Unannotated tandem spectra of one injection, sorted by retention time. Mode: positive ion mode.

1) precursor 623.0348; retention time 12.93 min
329.9580 <145>
393.9733 <176>
415.9749 <187>
455.9837 <166>
475.9897 <220>
477.9906 <241>
540.0038 <999>
541.0068 <121>
558.0170 <476>
623.0320 <869>

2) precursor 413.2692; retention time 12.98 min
111.0461 <219>
123.0395 <188>
189.0124 <406>
233.2304 <219>
270.1000 <199>
301.1430 <999>
338.1345 <281>
352.2380 <206>
355.2842 <185>
411.1997 <248>

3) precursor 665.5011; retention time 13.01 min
117.0911 <796>
157.1213 <124>
175.1327 <999>
176.1364 <195>
233.1765 <761>
291.2175 <557>
349.2595 <214>
351.1750 <123>
465.3376 <136>
665.5005 <146>

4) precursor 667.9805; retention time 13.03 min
117.0900 <999>
133.0893 <143>
175.1333 <894>
177.1135 <171>
183.2099 <156>
186.1232 <126>
215.1432 <217>
233.1754 <702>
291.2204 <289>
407.3013 <152>

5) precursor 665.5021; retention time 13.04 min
115.0773 <150>
117.0914 <999>
175.1333 <652>
176.1383 <134>
233.1763 <732>
234.1789 <208>
291.2174 <439>
309.2256 <127>
349.2645 <144>
368.2766 <150>

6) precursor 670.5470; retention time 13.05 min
117.0899 <848>
133.0861 <756>
175.1332 <456>
233.1703 <999>
256.1616 <605>
313.2021 <445>
389.2542 <747>
505.3237 <483>
509.3991 <619>
621.4026 <538>

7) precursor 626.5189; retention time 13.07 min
117.0902 <104>
219.0952 <106>
299.0653 <135>
340.3633 <181>
355.0657 <230>
465.3715 <197>
583.2620 <696>
622.0392 <112>
623.0304 <999>
624.0353 <387>

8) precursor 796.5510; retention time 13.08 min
223.0632 <40>
292.2267 <81>
299.0670 <43>
357.1911 <54>
401.1592 <41>
462.3553 <257>
463.3690 <83>
527.3190 <152>
794.5787 <43>
796.5547 <999>

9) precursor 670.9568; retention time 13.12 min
117.0889 <109>
175.1324 <200>
177.1141 <54>
233.1729 <158>
313.1942 <56>
389.2507 <92>
563.3737 <51>
621.4192 <51>
669.3752 <61>
670.9609 <999>

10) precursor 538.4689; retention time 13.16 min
133.0895 <73>
181.0830 <70>
281.2941 <171>
282.2795 <999>
283.2810 <201>
299.3026 <76>
461.2781 <118>
462.2784 <94>
485.3118 <68>
536.4140 <53>

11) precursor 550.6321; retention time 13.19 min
109.0976 <68>
152.0657 <45>
171.0787 <49>
193.0815 <55>
234.1239 <51>
299.3524 <52>
355.0743 <47>
477.2066 <46>
548.1801 <50>
550.6268 <999>

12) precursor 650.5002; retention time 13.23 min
247.0140 <93>
265.1151 <46>
292.2233 <207>
293.2275 <75>
381.2592 <252>
462.3524 <716>
463.3591 <160>
647.4449 <59>
648.4478 <76>
650.4929 <999>

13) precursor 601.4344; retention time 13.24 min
117.0890 <467>
157.1248 <999>
175.1279 <339>
215.1700 <449>
233.1780 <396>
259.1222 <254>
401.1227 <228>
543.3159 <482>
599.2454 <363>
599.4175 <342>

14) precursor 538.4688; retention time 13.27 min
281.2956 <208>
282.2768 <999>
283.2826 <156>
284.2802 <76>
299.3006 <121>
301.3175 <65>
305.1333 <56>
337.2407 <55>
365.1859 <57>
487.3100 <57>

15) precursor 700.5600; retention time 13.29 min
133.0859 <540>
221.1478 <431>
223.0658 <414>
281.0529 <512>
285.0152 <370>
299.0613 <568>
355.0752 <999>
359.0305 <782>
373.1636 <328>
698.4333 <482>

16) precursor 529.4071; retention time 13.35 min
146.0202 <92>
189.0947 <112>
247.0157 <108>
249.0866 <86>
275.9369 <85>
287.0684 <82>
488.0246 <83>
490.1402 <78>
527.3929 <295>
529.4006 <999>

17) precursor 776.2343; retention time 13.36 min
223.0635 <384>
225.0425 <187>
285.0100 <266>
299.0606 <554>
355.0696 <999>
356.0686 <329>
357.0673 <202>
359.0276 <427>
371.0990 <314>
429.0885 <240>

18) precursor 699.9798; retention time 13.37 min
117.0883 <181>
175.1340 <257>
186.1243 <79>
223.0680 <96>
233.1771 <193>
291.2113 <117>
313.1924 <98>
355.0697 <106>
389.2491 <78>
699.9739 <999>

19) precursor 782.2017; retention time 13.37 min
223.0629 <399>
299.0636 <458>
301.0624 <369>
355.0679 <635>
356.0680 <646>
357.0674 <710>
358.0661 <372>
361.0268 <520>
373.0923 <358>
782.1909 <999>

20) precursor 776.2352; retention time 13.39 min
223.0630 <338>
225.0428 <157>
285.0084 <244>
299.0609 <525>
355.0689 <999>
356.0703 <306>
357.0667 <176>
359.0278 <421>
371.1015 <316>
429.0880 <203>

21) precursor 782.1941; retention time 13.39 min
299.0631 <410>
300.0614 <389>
301.0598 <403>
355.0693 <748>
356.0693 <633>
357.0673 <999>
358.0666 <356>
359.0278 <380>
361.0252 <396>
782.1885 <942>

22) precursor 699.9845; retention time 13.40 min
117.0898 <216>
157.1284 <63>
175.1390 <240>
186.1211 <148>
233.1725 <258>
331.2097 <69>
355.0700 <73>
389.2541 <88>
447.2926 <101>
699.9752 <999>

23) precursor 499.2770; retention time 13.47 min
121.0701 <84>
227.0171 <106>
228.0245 <112>
240.1556 <91>
254.0474 <81>
263.1731 <94>
433.2569 <87>
496.8236 <132>
497.3660 <144>
499.2718 <999>

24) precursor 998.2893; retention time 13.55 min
223.0657 <213>
299.0601 <265>
355.0699 <999>
356.0678 <319>
357.0688 <224>
359.0273 <345>
360.0262 <168>
371.1019 <434>
429.0876 <477>
445.1152 <159>

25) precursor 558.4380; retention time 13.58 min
114.0521 <356>
115.0550 <152>
121.0994 <133>
132.0655 <329>
209.1875 <505>
322.2362 <980>
323.2378 <169>
340.2486 <999>
341.2478 <238>
358.2548 <390>

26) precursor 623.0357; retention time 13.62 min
393.9667 <148>
413.9799 <206>
415.9745 <114>
457.9888 <127>
475.9868 <191>
477.9942 <216>
540.0084 <460>
558.0186 <278>
621.4393 <133>
623.0319 <999>

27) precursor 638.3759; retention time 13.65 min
207.0295 <94>
245.1016 <79>
253.2104 <79>
329.1697 <114>
385.1451 <99>
580.4197 <999>
581.3679 <78>
581.4330 <262>
635.2775 <92>
635.4483 <129>

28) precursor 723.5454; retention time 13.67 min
115.0749 <175>
117.0907 <999>
175.1326 <653>
186.1241 <120>
233.1772 <399>
247.0139 <123>
291.2156 <150>
487.3164 <126>
685.4329 <139>
721.5060 <133>

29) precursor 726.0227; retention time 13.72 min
115.0726 <215>
117.0907 <963>
175.1338 <999>
186.1240 <306>
233.1764 <997>
291.2158 <281>
371.2440 <182>
407.3024 <235>
679.4584 <162>
726.0237 <168>

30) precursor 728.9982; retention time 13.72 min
117.0920 <350>
158.1328 <78>
175.1310 <201>
176.1400 <79>
186.1230 <243>
233.1822 <143>
244.1669 <116>
247.0210 <73>
291.2192 <127>
729.0006 <999>

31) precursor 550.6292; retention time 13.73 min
113.0599 <72>
239.1571 <63>
280.1345 <63>
283.1127 <53>
299.0374 <70>
299.0676 <76>
313.1949 <63>
363.1724 <109>
367.0442 <56>
550.6271 <999>

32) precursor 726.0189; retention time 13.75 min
115.0751 <127>
117.0919 <930>
173.1167 <103>
175.1333 <999>
186.1223 <454>
233.1758 <735>
291.2202 <336>
407.2954 <104>
465.3467 <120>
563.3789 <88>

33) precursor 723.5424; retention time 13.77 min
115.0739 <146>
117.0893 <895>
175.1336 <999>
186.1254 <215>
233.1741 <819>
291.2169 <228>
292.2110 <127>
313.1984 <127>
349.2502 <152>
407.2930 <140>

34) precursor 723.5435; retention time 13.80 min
117.0905 <973>
175.1347 <999>
176.1361 <108>
186.1249 <231>
233.1739 <422>
234.1880 <131>
291.2185 <192>
349.2583 <164>
407.3134 <130>
545.3627 <109>

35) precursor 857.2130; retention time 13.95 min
125.0904 <79>
301.0648 <87>
355.0763 <75>
356.0728 <127>
357.0682 <373>
360.0251 <152>
374.0945 <156>
431.0840 <100>
855.2103 <999>
857.2034 <819>

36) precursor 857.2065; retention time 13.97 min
355.0677 <95>
356.0708 <102>
357.0638 <87>
359.0222 <71>
359.0702 <67>
361.0174 <69>
373.0915 <59>
431.0777 <60>
855.2019 <999>
857.2055 <702>

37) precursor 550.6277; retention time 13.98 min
125.0938 <55>
138.1064 <61>
175.0316 <60>
225.0141 <52>
253.0748 <56>
284.0206 <79>
285.0118 <51>
351.0619 <59>
423.4082 <52>
550.6252 <999>

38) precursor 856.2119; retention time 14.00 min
299.0651 <182>
300.0629 <103>
355.0672 <280>
356.0722 <146>
357.0678 <218>
358.0683 <108>
359.0249 <122>
372.1011 <96>
373.1010 <96>
856.2068 <999>

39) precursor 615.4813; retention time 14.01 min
148.9677 <98>
149.0438 <95>
175.0334 <147>
180.0725 <84>
251.0304 <180>
371.1707 <120>
393.0627 <87>
433.2179 <81>
503.2920 <97>
615.4794 <999>

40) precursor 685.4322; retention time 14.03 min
132.9892 <119>
165.0544 <61>
169.0509 <60>
247.9946 <87>
289.0030 <64>
317.2116 <85>
361.9638 <70>
496.2591 <71>
683.5385 <72>
685.4351 <999>

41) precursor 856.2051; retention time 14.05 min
223.0635 <85>
299.0610 <123>
300.0630 <73>
301.0559 <97>
355.0726 <156>
356.0707 <114>
357.0673 <187>
358.0653 <76>
359.0338 <64>
856.2080 <999>

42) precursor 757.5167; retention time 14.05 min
117.0952 <64>
175.1300 <152>
215.1492 <61>
233.1720 <61>
253.0240 <40>
273.1872 <63>
349.2540 <48>
369.2073 <42>
755.5099 <55>
757.5181 <999>

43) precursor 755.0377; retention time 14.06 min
117.0901 <999>
157.1254 <261>
175.1330 <943>
233.1776 <317>
291.2116 <554>
328.2104 <290>
432.0425 <244>
598.4358 <250>
668.2614 <237>
755.0348 <250>

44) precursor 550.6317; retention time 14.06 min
162.0504 <73>
176.0346 <85>
216.9228 <55>
219.0299 <72>
226.9509 <101>
276.9632 <76>
282.2872 <72>
347.0250 <85>
547.3621 <59>
550.6270 <999>

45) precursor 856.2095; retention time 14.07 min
223.0639 <61>
355.0720 <195>
356.0721 <77>
357.0732 <208>
358.0720 <59>
359.0306 <55>
360.0348 <65>
361.0222 <64>
371.1034 <63>
856.2117 <999>

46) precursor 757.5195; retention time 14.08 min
117.0940 <35>
158.9630 <38>
175.1333 <67>
187.1228 <45>
215.1656 <37>
216.9244 <40>
233.1765 <88>
291.2148 <39>
609.2827 <35>
757.5164 <999>

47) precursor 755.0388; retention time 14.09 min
101.0945 <243>
117.0906 <999>
175.1314 <313>
186.1243 <403>
215.1472 <284>
226.9489 <601>
233.1755 <389>
291.2101 <365>
518.2332 <233>
622.9797 <241>

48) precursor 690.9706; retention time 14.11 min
157.1256 <131>
216.9212 <240>
226.9530 <636>
352.8997 <177>
362.9346 <102>
420.8854 <121>
430.9037 <63>
555.9422 <67>
687.4363 <64>
690.9754 <999>

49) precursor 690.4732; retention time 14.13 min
216.9247 <284>
226.9495 <230>
251.0315 <62>
352.8931 <108>
362.9299 <37>
371.2424 <36>
420.8811 <61>
430.9140 <36>
687.4313 <46>
690.4686 <999>

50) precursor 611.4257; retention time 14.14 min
117.0922 <72>
158.9633 <103>
216.9185 <223>
218.9237 <52>
226.9509 <247>
357.1547 <48>
467.1680 <49>
475.1715 <71>
609.4659 <52>
611.4244 <999>

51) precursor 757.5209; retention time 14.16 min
175.1325 <26>
186.1247 <19>
215.1427 <19>
216.9192 <37>
226.9513 <109>
233.1746 <17>
352.8990 <59>
420.8761 <46>
430.9138 <16>
757.5182 <999>

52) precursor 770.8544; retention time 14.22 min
158.9635 <154>
226.9515 <999>
227.9543 <31>
294.9382 <53>
362.9249 <233>
430.9150 <144>
498.9047 <29>

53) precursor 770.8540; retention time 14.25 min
158.9621 <139>
226.9512 <999>
227.9566 <54>
294.9377 <88>
362.9250 <241>
430.9153 <134>

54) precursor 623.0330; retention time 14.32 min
393.9724 <183>
413.9756 <107>
415.9764 <124>
455.9891 <146>
475.9926 <210>
477.9896 <270>
540.0074 <860>
541.0100 <143>
558.0134 <303>
623.0335 <999>

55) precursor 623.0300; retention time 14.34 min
351.9584 <112>
393.9700 <223>
413.9728 <116>
415.9714 <123>
455.9885 <158>
475.9927 <211>
477.9889 <323>
540.0078 <999>
558.0157 <305>
623.0320 <951>

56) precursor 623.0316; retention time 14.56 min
393.9714 <164>
413.9797 <132>
415.9721 <119>
455.9843 <175>
475.9945 <245>
477.9883 <324>
540.0065 <856>
541.0074 <130>
558.0166 <326>
623.0306 <999>

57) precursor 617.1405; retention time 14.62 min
130.0498 <425>
183.1450 <537>
185.0369 <400>
208.0569 <744>
211.1076 <999>
231.0535 <410>
238.0709 <835>
289.0297 <577>
455.9873 <484>
540.0034 <472>

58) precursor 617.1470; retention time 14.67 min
130.0488 <445>
177.0273 <487>
208.0633 <999>
238.0791 <652>
274.1032 <447>
477.9920 <687>
535.1024 <420>
540.0064 <737>
563.1097 <407>
614.3186 <440>

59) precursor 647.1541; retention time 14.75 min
178.0157 <779>
180.0333 <244>
208.0601 <999>
238.0706 <656>
253.0312 <192>
256.0807 <362>
274.0942 <222>
319.0436 <210>
356.0597 <558>
563.1125 <378>

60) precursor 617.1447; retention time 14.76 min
208.0601 <999>
223.0224 <412>
226.0724 <382>
238.0762 <711>
243.0532 <305>
256.0840 <300>
274.0912 <456>
289.0332 <313>
326.0557 <358>
540.0042 <339>

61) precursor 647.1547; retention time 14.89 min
164.0692 <151>
178.0182 <551>
180.0323 <210>
208.0594 <999>
220.0592 <201>
238.0708 <511>
274.0990 <147>
356.0587 <278>
563.1166 <287>
564.1230 <142>

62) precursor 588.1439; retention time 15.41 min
136.0626 <999>
211.0688 <95>
213.0897 <98>
227.0633 <215>
387.0970 <91>
456.0047 <81>
489.5353 <83>
537.1443 <93>
558.0148 <183>
586.0630 <88>

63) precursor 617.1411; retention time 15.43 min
152.0571 <207>
208.0606 <999>
238.0693 <542>
326.0470 <272>
392.0578 <212>
413.9782 <225>
475.9977 <239>
533.1032 <245>
540.0031 <480>
558.0215 <217>

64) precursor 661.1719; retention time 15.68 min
130.0491 <208>
192.0306 <698>
194.0464 <253>
208.0594 <999>
226.0657 <177>
238.0711 <598>
256.0843 <206>
370.0732 <345>
577.1215 <485>
578.1364 <183>

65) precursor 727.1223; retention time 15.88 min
131.0815 <85>
152.0566 <999>
153.0629 <114>
180.0679 <98>
364.0674 <230>
365.0708 <117>
402.0180 <95>
420.0256 <109>
514.0255 <81>
641.2730 <95>

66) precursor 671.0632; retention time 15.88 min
152.0625 <154>
199.1098 <68>
234.9971 <103>
347.0277 <999>
348.0228 <93>
348.0681 <78>
437.2109 <61>
622.0341 <130>
623.0471 <59>
655.2537 <55>

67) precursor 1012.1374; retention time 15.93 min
152.0577 <429>
153.0585 <37>
364.0648 <999>
365.0696 <157>
386.0455 <45>
399.0113 <25>
617.1765 <21>
687.0267 <110>
787.7440 <20>
961.1017 <21>

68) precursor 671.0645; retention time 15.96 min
139.0482 <57>
152.0549 <144>
156.0805 <59>
234.9974 <149>
244.1335 <52>
249.1330 <55>
292.1121 <56>
347.0252 <999>
348.0304 <74>
623.0250 <101>

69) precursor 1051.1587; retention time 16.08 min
152.0577 <477>
153.0575 <46>
364.0663 <999>
365.0643 <124>
366.0640 <70>
615.2064 <43>
726.0444 <178>
727.0579 <56>
727.1215 <198>
978.0146 <46>

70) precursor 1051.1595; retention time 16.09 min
152.0560 <526>
153.0617 <76>
364.0662 <999>
365.0669 <105>
386.0471 <53>
402.0340 <35>
726.0528 <97>
727.1194 <177>
728.1371 <55>
749.1031 <34>

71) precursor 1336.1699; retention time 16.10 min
152.0563 <151>
364.0646 <999>
365.0637 <99>
382.1234 <33>
386.0505 <38>
688.1027 <250>
689.1121 <88>
710.0817 <49>
727.1171 <50>
1011.0741 <38>

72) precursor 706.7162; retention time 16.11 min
96.0818 <74>
152.0574 <999>
174.0373 <181>
364.0627 <306>
365.0670 <90>
386.0463 <538>
396.9840 <113>
482.8853 <71>
487.1986 <75>
514.0452 <79>

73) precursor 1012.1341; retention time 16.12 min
112.0453 <21>
136.0321 <21>
152.0555 <823>
153.0571 <104>
297.1036 <25>
364.0045 <22>
364.0649 <999>
365.0641 <170>
366.0735 <59>
687.0393 <72>

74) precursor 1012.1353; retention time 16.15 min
152.0572 <628>
153.0648 <69>
347.0185 <21>
364.0643 <999>
365.0697 <186>
560.9642 <20>
687.0267 <75>

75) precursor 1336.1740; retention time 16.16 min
152.0567 <77>
153.0611 <64>
364.0650 <999>
365.0746 <145>
386.0544 <57>
687.0391 <55>
688.1058 <322>
689.1230 <110>
690.1356 <77>
1011.0394 <51>

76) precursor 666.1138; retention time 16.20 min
97.0299 <320>
136.0677 <76>
152.0583 <172>
213.0122 <156>
238.0755 <98>
325.0459 <435>
477.9807 <90>
622.0273 <999>
623.0480 <169>
626.8352 <77>

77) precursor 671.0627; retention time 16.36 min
112.0501 <160>
120.9653 <103>
152.0549 <115>
211.1080 <65>
347.0248 <999>
348.0245 <158>
364.0617 <65>
420.0797 <90>
622.0308 <96>
623.0286 <122>

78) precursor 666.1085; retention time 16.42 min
97.0292 <203>
136.0772 <93>
152.0568 <146>
170.0657 <100>
213.0168 <95>
325.0421 <143>
420.0783 <115>
497.1022 <103>
622.0288 <999>
623.0312 <232>

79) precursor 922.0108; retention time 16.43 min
152.0574 <197>
254.0900 <139>
290.0889 <88>
364.0691 <154>
394.0603 <84>
449.1299 <95>
560.6909 <82>
622.5037 <101>
726.0599 <81>
922.0105 <999>

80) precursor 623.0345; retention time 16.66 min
393.9703 <193>
413.9776 <139>
415.9727 <117>
455.9893 <204>
475.9932 <204>
477.9890 <371>
540.0071 <899>
541.0085 <108>
558.0164 <291>
623.0308 <999>

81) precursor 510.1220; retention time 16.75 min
152.0578 <999>
153.0628 <100>
165.0599 <107>
176.0548 <315>
194.0678 <219>
216.0888 <114>
296.0915 <95>
298.1133 <92>
314.1165 <164>
345.1509 <94>

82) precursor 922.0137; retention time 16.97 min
152.0555 <195>
153.0597 <109>
174.0421 <122>
197.0953 <77>
226.0834 <106>
333.8052 <87>
348.0706 <130>
524.9851 <93>
704.9499 <78>
922.0066 <999>

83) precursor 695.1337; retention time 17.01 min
152.0570 <999>
178.0567 <61>
190.0645 <63>
254.0901 <165>
348.0717 <176>
386.0180 <66>
542.0667 <75>
621.9744 <99>
622.0279 <845>
623.0264 <78>

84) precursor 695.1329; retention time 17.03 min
135.0319 <70>
136.0616 <69>
152.0573 <999>
153.0678 <82>
208.0839 <100>
254.0856 <184>
255.0848 <88>
348.0748 <144>
542.0601 <212>
622.0350 <893>

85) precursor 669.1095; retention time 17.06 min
112.0492 <288>
152.0589 <311>
296.0996 <100>
324.0534 <58>
420.0900 <51>
509.2688 <58>
540.0073 <135>
622.0356 <999>
623.0414 <168>
624.0376 <78>

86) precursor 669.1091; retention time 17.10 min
112.0517 <210>
152.0525 <180>
174.0420 <44>
324.0604 <61>
458.6780 <38>
477.9824 <85>
512.8979 <39>
540.0137 <38>
622.0300 <999>
623.0270 <91>

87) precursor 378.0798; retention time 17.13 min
97.0260 <70>
114.9558 <69>
149.0459 <131>
166.0720 <999>
167.0700 <122>
218.0649 <106>
235.9608 <90>
248.9688 <82>
254.9583 <110>
270.9796 <78>

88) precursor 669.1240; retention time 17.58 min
112.0534 <75>
136.0655 <73>
152.0552 <105>
293.1213 <39>
384.1249 <38>
477.9902 <55>
539.9934 <53>
622.0301 <999>
623.0372 <149>
624.0435 <41>

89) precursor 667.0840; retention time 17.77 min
112.0525 <115>
174.0401 <77>
299.1682 <64>
336.9372 <75>
357.0472 <69>
539.9990 <77>
540.0370 <56>
621.8295 <67>
622.0253 <999>
623.0319 <290>

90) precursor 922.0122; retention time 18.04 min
413.0859 <63>
463.9188 <70>
491.9283 <64>
579.8869 <66>
600.4261 <67>
610.1819 <71>
611.8220 <64>
659.0075 <68>
678.0103 <66>
922.0164 <999>

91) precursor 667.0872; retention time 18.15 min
212.9164 <54>
284.9392 <39>
411.9854 <37>
425.9171 <41>
448.0974 <42>
540.0031 <133>
582.0462 <54>
622.0317 <999>
623.0349 <157>

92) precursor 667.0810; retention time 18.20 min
224.0785 <52>
323.9041 <46>
339.9308 <51>
477.9871 <85>
540.0045 <126>
540.0405 <48>
558.0129 <88>
622.0334 <999>
623.0163 <117>
623.0518 <97>

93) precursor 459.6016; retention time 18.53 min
97.0282 <80>
112.0510 <102>
136.0606 <340>
152.0572 <999>
153.0587 <185>
201.1272 <59>
250.1046 <77>
291.0278 <68>
330.0611 <78>
348.0728 <118>

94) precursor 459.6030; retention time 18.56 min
111.0759 <146>
135.0326 <208>
136.0623 <512>
137.0613 <127>
152.0565 <999>
153.0531 <152>
229.0451 <132>
241.1192 <153>
261.0389 <127>
348.0693 <206>

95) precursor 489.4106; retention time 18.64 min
98.9866 <73>
113.0529 <91>
197.1265 <99>
213.1155 <71>
230.0712 <70>
263.0814 <79>
444.3502 <999>
445.3587 <276>
446.3558 <184>
489.4073 <503>

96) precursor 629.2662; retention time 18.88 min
125.0947 <83>
183.1498 <60>
207.1483 <106>
499.2394 <72>
569.2451 <78>
582.2674 <124>
583.2593 <999>
584.2704 <264>
585.2693 <157>
627.3615 <60>

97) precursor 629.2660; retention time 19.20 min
565.2410 <136>
569.2309 <32>
581.2697 <128>
582.2603 <174>
583.2617 <999>
584.2640 <355>
585.2665 <251>
586.2722 <56>
593.2542 <33>
629.2719 <53>

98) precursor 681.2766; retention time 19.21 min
137.0770 <42>
173.0788 <68>
263.1684 <50>
270.2478 <36>
337.1605 <35>
369.2173 <40>
396.9362 <36>
495.2897 <39>
591.2804 <119>
681.2700 <999>

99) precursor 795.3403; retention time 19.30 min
103.1267 <35>
116.0741 <46>
226.0456 <33>
323.1202 <33>
378.2013 <36>
583.2569 <35>
659.3456 <49>
705.3390 <130>
749.3410 <65>
795.3403 <999>

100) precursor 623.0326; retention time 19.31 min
331.9550 <128>
393.9717 <185>
413.9792 <115>
415.9719 <142>
455.9866 <188>
475.9920 <225>
477.9889 <316>
540.0054 <909>
558.0156 <334>
623.0308 <999>

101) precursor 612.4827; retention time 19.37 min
114.0584 <129>
132.0645 <491>
150.0749 <88>
209.1885 <223>
322.2376 <983>
323.2405 <305>
340.2474 <999>
341.2528 <285>
358.2539 <87>
593.3503 <136>

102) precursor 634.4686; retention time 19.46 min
170.0598 <36>
319.2282 <62>
321.2464 <29>
380.2405 <184>
381.2438 <32>
585.2656 <74>
586.2841 <76>
587.2718 <39>
616.4482 <30>
634.4654 <999>

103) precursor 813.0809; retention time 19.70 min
117.0917 <639>
118.0964 <202>
175.1329 <999>
186.1246 <292>
215.1432 <216>
233.1740 <668>
291.2191 <410>
349.2512 <140>
523.4089 <137>
813.0862 <281>

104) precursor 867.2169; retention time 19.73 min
103.0721 <82>
147.0999 <62>
554.0046 <999>
554.9982 <105>
563.4952 <123>
564.5028 <208>
565.4976 <68>
567.5029 <65>
642.0443 <67>
686.0613 <101>

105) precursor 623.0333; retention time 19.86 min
331.9542 <112>
393.9697 <249>
413.9752 <132>
415.9738 <129>
455.9889 <225>
475.9933 <230>
477.9900 <384>
540.0065 <914>
558.0162 <349>
623.0345 <999>

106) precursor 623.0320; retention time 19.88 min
331.9561 <124>
351.9651 <121>
393.9691 <281>
415.9694 <131>
455.9876 <209>
475.9951 <291>
477.9897 <384>
540.0080 <945>
558.0161 <347>
623.0320 <999>

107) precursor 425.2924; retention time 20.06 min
106.0755 <97>
131.0383 <72>
137.0506 <71>
158.9782 <69>
164.0796 <73>
183.0708 <88>
213.1096 <74>
251.1263 <78>
298.1690 <99>
425.2880 <999>

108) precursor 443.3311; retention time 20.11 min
131.0054 <239>
132.9870 <111>
149.1330 <67>
210.1235 <74>
268.1582 <68>
278.0866 <84>
382.2306 <72>
409.9713 <68>
441.3222 <73>
443.3372 <999>

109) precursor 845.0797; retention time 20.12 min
117.0921 <280>
157.1029 <92>
233.1778 <83>
291.2150 <77>
389.2542 <100>
735.5111 <66>
774.4935 <140>
775.4957 <59>
842.6035 <93>
845.0819 <999>

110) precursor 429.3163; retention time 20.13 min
158.9626 <90>
174.0166 <24>
226.9514 <25>
280.1438 <29>
294.2331 <25>
301.1414 <36>
426.3012 <35>
427.2668 <48>
427.2989 <146>
429.3168 <999>

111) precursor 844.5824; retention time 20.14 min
175.1354 <69>
186.1226 <116>
215.1415 <59>
233.1781 <173>
273.1701 <65>
300.9973 <51>
393.0114 <52>
487.3239 <51>
842.6143 <91>
844.5790 <999>

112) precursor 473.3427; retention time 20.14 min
125.0603 <53>
131.0071 <88>
164.9886 <52>
194.1196 <49>
267.0745 <76>
277.0591 <49>
283.9936 <54>
411.1917 <56>
471.3334 <313>
473.3441 <999>

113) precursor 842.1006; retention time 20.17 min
117.0916 <754>
175.1337 <999>
186.1250 <629>
215.1461 <243>
226.9511 <692>
233.1768 <477>
349.2546 <294>
362.9312 <714>
487.3137 <329>
774.4838 <278>

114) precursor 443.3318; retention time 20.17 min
137.0639 <39>
181.1247 <53>
209.1208 <40>
247.1209 <33>
251.0296 <93>
261.0626 <39>
295.1893 <32>
297.1613 <38>
441.3090 <47>
443.3343 <999>

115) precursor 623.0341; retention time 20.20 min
158.9646 <224>
226.9516 <267>
393.9735 <319>
415.9759 <243>
455.9879 <207>
475.9882 <171>
477.9873 <351>
540.0056 <890>
541.0052 <202>
623.0312 <999>

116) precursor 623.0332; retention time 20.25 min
158.9639 <208>
216.9233 <351>
226.9514 <393>
331.9535 <140>
393.9724 <278>
475.9946 <225>
477.9871 <398>
540.0090 <730>
558.0195 <179>
623.0295 <999>

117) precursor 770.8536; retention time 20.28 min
158.9637 <170>
159.9653 <24>
200.9514 <22>
226.9509 <999>
227.9526 <38>
294.9361 <122>
362.9279 <340>
363.9300 <21>
377.2431 <69>
430.9095 <145>

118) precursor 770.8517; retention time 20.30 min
158.9646 <113>
216.9222 <21>
226.9523 <999>
294.9413 <45>
362.9265 <267>
377.2368 <23>
430.9070 <104>

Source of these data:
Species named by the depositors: Colostethus panamansis
MS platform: maXis
Sample: extract: ethyl acetate; setting: dorsal skin; medium: R2A broth
Study: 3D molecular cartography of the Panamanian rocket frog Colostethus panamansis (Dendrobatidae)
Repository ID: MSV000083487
